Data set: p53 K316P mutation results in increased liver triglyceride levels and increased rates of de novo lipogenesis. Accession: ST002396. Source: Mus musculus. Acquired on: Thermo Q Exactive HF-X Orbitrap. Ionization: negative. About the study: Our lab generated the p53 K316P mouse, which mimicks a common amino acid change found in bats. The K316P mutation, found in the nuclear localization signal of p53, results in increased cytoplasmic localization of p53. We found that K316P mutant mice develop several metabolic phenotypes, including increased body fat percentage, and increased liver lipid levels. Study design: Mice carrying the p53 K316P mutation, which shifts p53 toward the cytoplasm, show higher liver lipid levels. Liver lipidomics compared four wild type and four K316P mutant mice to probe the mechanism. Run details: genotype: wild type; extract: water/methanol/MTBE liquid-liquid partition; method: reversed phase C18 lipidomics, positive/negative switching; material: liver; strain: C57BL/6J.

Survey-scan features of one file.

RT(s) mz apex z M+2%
650 679.9823 1.3e6 - -
650 1462.1215 7.5e5 - -
652 781.6259 7.9e5 - -
652 714.5096 5.9e5 - -
652 867.6332 4.7e5 - -
653 860.5439 1.5e6 1 -
653 828.5767 8.8e5 1 -
653 827.5659 7.3e5 - -
653 786.5306 5.6e5 - -
653 499.0387 5.2e5 - -
654 912.5947 1.1e6 - -
654 1515.1567 1.0e6 - -
654 305.2488 1.0e6 - -
654 701.5134 7.7e5 - -
656 810.6003 1.4e6 - -
656 1546.1178 1.2e6 1 -
656 768.1701 9.7e5 - -
656 1486.9021 9.0e5 1 -
656 1574.1222 8.6e5 - -
656 1522.8636 8.5e5 1 -
656 1564.1434 8.1e5 - -
656 723.4982 7.9e5 1 -
656 888.6261 6.7e5 - -
656 814.5599 5.5e5 - -
656 309.1743 5.4e5 - -
657 1614.1784 6.6e5 1 -
657 1572.1021 6.1e5 - -
657 1612.1631 5.2e5 - -
657 699.4982 4.7e5 - -
657 672.4707 4.3e5 - -
657 542.0887 3.2e5 - -
657 806.5007 3.0e5 - -
658 1542.0794 1.4e6 1 -
658 464.3151 1.2e6 - -
658 750.1719 1.2e6 - -
658 1494.0904 1.1e6 1 -
658 446.3048 8.3e5 - -
658 852.5758 7.4e5 - -
658 1509.1079 5.9e5 - -
658 473.2834 3.8e5 - -
658 329.2487 3.6e5 - -
658 582.5303 3.5e5 - -
659 844.0682 5.7e5 - -
659 808.5066 4.6e5 - -
659 815.5650 4.1e5 - -
661 862.6081 1.5e6 - -
661 674.5143 1.3e6 1 -
661 397.2266 3.9e5 - -
662 1538.1520 1.4e6 1 -
662 673.4825 8.5e5 - -
662 1159.7231 4.8e5 - -
663 1619.1880 6.3e5 - -
663 266.1515 4.7e5 - -
663 863.5105 4.4e5 - -
663 1488.1376 4.2e5 - -
665 1580.1621 1.4e6 1 -
665 1696.2497 5.3e5 - -
665 331.2647 4.8e5 - -
665 1519.1571 4.5e5 - -
666 874.5809 1.5e6 - -
666 950.6134 1.2e6 - -
666 1663.1951 8.7e5 - -
666 1650.1652 7.8e5 - -
666 1800.1190 6.5e5 - -
666 934.6548 6.4e5 - -
666 508.3410 4.4e5 - -
666 872.5932 4.3e5 - -
666 722.5161 3.6e5 - -
666 865.5788 3.5e5 - -
666 715.5134 3.2e5 - -
667 1688.2058 1.4e6 1 -
667 832.1705 1.1e6 - -
667 218.7140 8.7e5 - -
667 849.6000 8.6e5 1 -
667 1565.1689 7.2e5 - -
667 833.0289 6.9e5 - -
667 441.0157 6.5e5 - -
667 1489.1399 3.9e5 - -
667 650.0522 3.4e5 - -
669 1697.2514 4.5e5 1 -
670 1591.2402 1.0e6 1 70
670 1537.2048 5.2e5 - -
670 722.5515 5.1e5 - -
670 851.5655 4.3e5 - -
670 852.5751 4.0e5 - -
670 303.0272 3.4e5 - -
671 846.6374 8.4e5 - -
671 1738.2759 5.8e5 - -
671 845.6337 5.0e5 - -
671 285.0165 4.0e5 - -
672 564.5367 1.5e6 - -
672 1500.9195 1.4e6 1 43
672 1686.2455 7.5e5 - -
672 1711.2577 6.3e5 1 -
672 649.0450 5.4e5 - -
672 1683.2831 4.9e5 - -
672 1561.1985 4.6e5 - -
672 819.6165 4.4e5 - -
672 1634.2159 3.9e5 1 -
672 279.2333 3.4e5 - -
